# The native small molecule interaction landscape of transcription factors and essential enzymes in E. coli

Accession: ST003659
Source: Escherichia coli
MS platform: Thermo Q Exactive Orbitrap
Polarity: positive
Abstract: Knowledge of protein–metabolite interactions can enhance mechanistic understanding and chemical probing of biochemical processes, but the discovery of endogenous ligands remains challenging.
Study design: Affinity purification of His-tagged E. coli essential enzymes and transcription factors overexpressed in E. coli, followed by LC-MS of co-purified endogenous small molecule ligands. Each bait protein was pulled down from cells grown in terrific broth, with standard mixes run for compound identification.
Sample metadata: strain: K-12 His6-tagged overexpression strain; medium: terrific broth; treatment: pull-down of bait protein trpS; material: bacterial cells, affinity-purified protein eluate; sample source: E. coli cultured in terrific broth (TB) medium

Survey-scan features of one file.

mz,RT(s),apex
118.088,465,8.5e5
573.449,465,7.7e5
265.133,466,1.1e5
257.219,468,3.7e6
677.536,468,1.4e6
118.156,468,8.8e5
693.531,468,7.6e5
242.283,469,1.0e7
585.485,469,2.8e6
617.475,469,9.5e5
601.480,469,8.1e5
709.526,469,7.7e5
425.376,469,1.2e5
121.130,469,9.9e4
118.084,471,1.8e5
525.465,472,8.0e5
629.511,473,1.5e6
661.501,473,5.7e5
258.222,473,5.6e5
645.506,473,4.1e5
203.243,473,1.5e5
555.475,474,5.7e5
292.274,474,1.7e5
141.102,474,1.5e5
234.855,474,1.2e5
673.538,475,6.6e5
232.086,477,2.2e5
118.092,477,1.5e5
329.245,477,1.2e5
118.089,478,6.5e5
353.207,478,2.0e5
117.986,478,1.7e5
118.088,479,9.4e5
118.225,479,1.2e5
643.528,481,2.1e5
235.144,483,4.3e5
516.472,486,3.2e5
118.259,486,1.6e5
642.398,487,2.9e5
235.337,489,3.5e5
822.590,490,1.0e5
487.405,491,1.7e5
333.204,492,1.7e5
319.190,495,2.2e5
182.190,495,1.2e5
292.180,497,1.8e5
792.580,498,3.8e5
142.158,498,2.5e5
836.606,498,2.4e5
242.283,499,4.6e7
704.529,499,6.7e5
660.503,499,5.7e5
748.555,499,4.8e5
676.497,499,4.1e5
720.523,499,3.2e5
146.153,499,1.8e5
518.311,499,1.7e5
389.282,500,4.3e5
625.553,500,2.4e5
632.471,500,2.1e5
518.406,500,1.6e5
240.221,500,1.4e5
693.530,500,1.2e5
1377.015,500,9.8e4
249.253,502,1.2e5
1308.866,503,7.1e5
1353.919,503,6.3e5
1324.859,503,4.2e5
1397.942,503,3.7e5
1368.885,503,3.2e5
1396.917,503,1.9e5
1000.682,504,5.2e6
956.656,504,4.5e6
1044.708,504,4.4e6
1088.734,504,4.0e6
912.629,504,3.5e6
1132.760,504,3.5e6
1060.702,504,2.7e6
1016.676,504,2.6e6
1176.787,504,2.4e6
1104.729,504,2.4e6
868.603,504,2.1e6
972.650,504,2.0e6
1148.755,504,2.0e6
1192.780,504,1.7e6
1220.813,504,1.6e6
928.624,504,1.4e6
1236.807,504,1.1e6
1221.838,504,1.0e6
1264.839,504,1.0e6
884.598,504,9.5e5
1265.866,504,9.1e5
1280.833,504,8.0e5
1309.894,504,7.7e5
824.577,504,7.5e5
1352.892,504,3.9e5
840.573,504,3.4e5
1442.974,504,1.9e5
390.285,504,1.4e5
353.207,504,1.3e5
